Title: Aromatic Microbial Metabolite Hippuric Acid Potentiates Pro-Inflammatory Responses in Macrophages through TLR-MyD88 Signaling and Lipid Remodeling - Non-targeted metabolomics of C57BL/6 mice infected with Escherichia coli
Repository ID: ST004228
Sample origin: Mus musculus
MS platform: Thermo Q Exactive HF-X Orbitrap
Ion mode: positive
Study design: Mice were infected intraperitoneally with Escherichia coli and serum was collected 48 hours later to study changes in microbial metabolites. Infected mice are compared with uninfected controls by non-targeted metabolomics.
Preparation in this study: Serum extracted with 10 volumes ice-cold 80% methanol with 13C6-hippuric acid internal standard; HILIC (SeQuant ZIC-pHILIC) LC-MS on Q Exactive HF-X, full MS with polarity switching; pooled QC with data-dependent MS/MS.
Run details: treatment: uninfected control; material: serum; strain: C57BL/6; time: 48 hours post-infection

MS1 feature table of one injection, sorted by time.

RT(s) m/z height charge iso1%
621 168.1235 1.6e6 - -
621 212.0899 5.2e5 - -
624 243.0271 4.6e5 - -
624 212.1032 4.4e5 - -
625 194.0851 6.0e6 - -
625 118.0866 6.0e6 - -
627 149.0238 6.8e6 - -
628 353.1350 1.2e6 1 16
629 176.9620 1.0e6 - -
629 290.1715 6.2e5 - -
629 295.1505 4.4e5 - -
630 405.1623 8.0e5 1 18
632 59.0607 4.7e6 - -
632 291.1304 2.0e6 1 12
633 122.0816 6.4e6 - -
634 147.0768 4.5e6 - -
634 337.1723 3.5e6 1 12
635 194.0851 5.5e6 - -
635 239.1396 4.1e6 - -
636 176.9717 2.9e6 - -
636 177.0512 4.7e5 - -
637 142.9485 5.1e5 - -
642 194.0851 5.5e6 - -
642 147.0768 3.9e6 - -
643 74.0966 1.4e6 - -
643 242.6425 1.3e6 2 24
644 277.1036 3.3e6 1 10
644 283.0194 9.5e5 - -
644 225.0164 6.7e5 - -
644 127.0393 6.7e5 - -
644 278.0641 6.4e5 - -
644 261.0375 4.5e5 - -
644 709.9353 4.0e5 - -
645 149.0238 6.7e6 - -
645 521.2725 1.3e6 - -
646 59.0607 4.4e6 - -
646 205.1189 1.1e6 - -
646 156.0772 5.7e5 - -
648 521.0219 1.2e6 2 73
648 104.0724 3.5e5 - -
650 176.9717 4.2e6 - -
651 305.0984 4.1e5 - -
653 171.1133 5.3e6 - -
653 61.0400 1.9e6 - -
653 74.0966 1.7e6 - -
654 192.0508 5.1e5 - -
656 193.9983 2.6e6 - -
656 234.0776 9.6e5 1 9
656 187.0007 5.0e5 - -
656 336.0413 3.4e5 - -
657 307.0838 5.8e6 1 5
657 171.1132 5.5e6 - -
657 613.1604 2.8e6 1 23
657 669.0802 2.0e6 1 18
657 307.5856 1.0e6 2 27
657 335.0436 6.3e5 - -
657 315.1589 3.2e5 - -
658 195.1232 1.6e6 - -
658 308.0816 4.9e5 2 21
659 304.1621 6.5e6 1 10
659 276.1560 3.7e6 1 10
660 147.0768 2.7e6 - -
660 320.1093 5.3e5 - -
660 254.9490 5.2e5 - -
661 135.1019 5.9e6 - -
661 152.5849 8.3e5 - -
661 278.5731 6.0e5 - -
661 394.8920 5.5e5 - -
661 277.1035 4.4e5 - -
662 151.0969 2.1e6 - -
662 176.9668 4.5e5 - -
662 176.9777 3.6e5 - -
665 239.9675 6.7e5 - -
665 315.9424 4.0e5 - -
666 59.0607 5.4e6 - -
666 280.9942 2.5e6 - -
666 199.9876 1.1e6 - -
666 257.9781 4.4e5 - -
666 370.0985 3.7e5 - -
666 282.9917 3.3e5 - -
667 217.9983 5.9e6 - -
667 139.0029 1.8e6 - -
667 98.9845 1.1e6 - -
667 212.0896 8.0e5 - -
667 550.8694 6.3e5 - -
667 193.9930 5.4e5 - -
668 215.0167 1.6e6 - -
668 176.9668 1.1e6 - -
668 176.9772 6.5e5 - -
668 176.9783 5.4e5 - -
668 176.9532 3.5e5 - -
668 249.0722 3.4e5 - -
669 164.0673 4.5e5 - -
669 230.9906 3.5e5 - -
669 245.9912 3.4e5 - -
669 296.0981 3.3e5 - -
670 129.0186 4.4e6 1 5
670 147.0292 2.2e6 - -
670 195.1232 1.8e6 - -
670 193.0348 1.7e6 - -
670 424.9185 1.0e6 - -
670 156.9911 9.5e5 - -
670 175.0243 9.0e5 - -
670 256.0306 7.8e5 - -
670 297.0572 7.5e5 - -
670 157.0135 7.4e5 - -
670 465.9453 6.1e5 - -
670 52.5146 4.6e5 - -
670 449.8821 4.5e5 1 29
670 426.9140 4.0e5 - -
670 586.8151 3.6e5 - -
670 115.9644 3.6e5 - -
670 52.5150 3.6e5 - -
671 331.0075 3.1e6 1 11
671 307.0076 1.4e6 1 11
671 265.9810 7.0e5 - -
671 168.9901 6.1e5 - -
671 332.0053 5.3e5 - -
671 389.9437 3.2e5 - -
673 289.9809 5.0e6 1 9
673 290.9788 1.0e6 - -
673 387.9485 8.4e5 - -
673 408.8554 7.1e5 - -
673 212.0906 6.9e5 - -
673 363.9484 4.8e5 - -
673 158.9865 3.6e5 - -
674 158.9611 2.4e6 - -
674 111.0080 1.1e6 - -
674 584.8198 9.2e5 - -
674 376.1243 4.4e5 - -
674 337.9350 3.6e5 - -
675 369.9622 7.3e5 - -
675 338.3422 4.2e5 - -
675 133.0281 4.2e5 - -
675 248.0222 4.0e5 - -
676 188.1160 7.5e5 - -
677 105.1043 1.9e6 - -
677 157.9889 3.8e5 - -
678 528.9001 4.0e6 - -
678 113.1609 1.3e6 - -
678 212.0990 1.2e6 - -
678 194.0010 1.1e6 - -
678 113.1715 4.0e5 - -
678 280.2639 3.7e5 - -
679 354.9398 7.3e5 - -
679 66.1156 4.3e5 - -
680 103.7989 4.0e5 - -
680 415.9317 3.5e5 - -
682 58.0655 2.4e6 - -
682 176.9752 8.0e5 - -
682 173.1370 3.3e5 - -
683 104.1156 2.3e6 - -
683 104.1129 1.1e6 - -
683 104.1020 8.9e5 - -
683 550.8821 6.8e5 - -
684 194.0850 5.2e6 - -
684 112.1576 2.2e6 - -
684 114.1607 1.1e6 - -
684 69.1375 1.1e6 - -
684 704.8643 1.0e6 - -
684 59.0733 6.5e5 - -
684 374.9053 5.3e5 - -
684 205.1551 5.3e5 - -
684 314.9444 4.0e5 - -
684 176.9906 3.5e5 - -
685 105.1043 2.8e6 - -
685 186.1605 4.6e5 - -
685 131.1182 3.6e5 - -
686 122.0815 5.0e6 - -
686 88.0760 4.8e6 - -
686 60.0811 2.8e6 - -
687 113.1662 2.1e6 1 10
687 104.4167 5.3e5 - -
687 103.7991 5.1e5 - -
689 59.0607 5.3e6 - -
689 170.0927 3.5e6 - -
692 88.0759 5.3e6 - -
692 265.1122 2.4e6 1 14
692 122.0716 1.0e6 - -
692 193.9929 3.8e5 - -
693 132.1022 4.3e5 - -
693 144.0481 4.1e5 - -
695 212.1015 5.2e5 - -
695 194.0035 3.2e5 - -
696 176.9673 7.4e5 - -
696 212.0902 5.7e5 - -
697 88.0759 4.6e6 - -
699 59.0607 5.0e6 - -
699 221.1501 4.4e5 - -
701 149.0237 6.7e6 - -
701 175.1446 3.6e6 - -
703 210.0613 2.5e6 - -
703 308.0914 7.7e5 - -
705 118.0865 5.7e6 - -
706 175.1445 6.4e6 1 8
706 122.0814 6.4e6 - -
710 61.0399 1.8e6 - -
710 309.1660 1.2e6 1 14
710 156.0771 1.1e6 - -
710 140.1555 3.5e5 - -
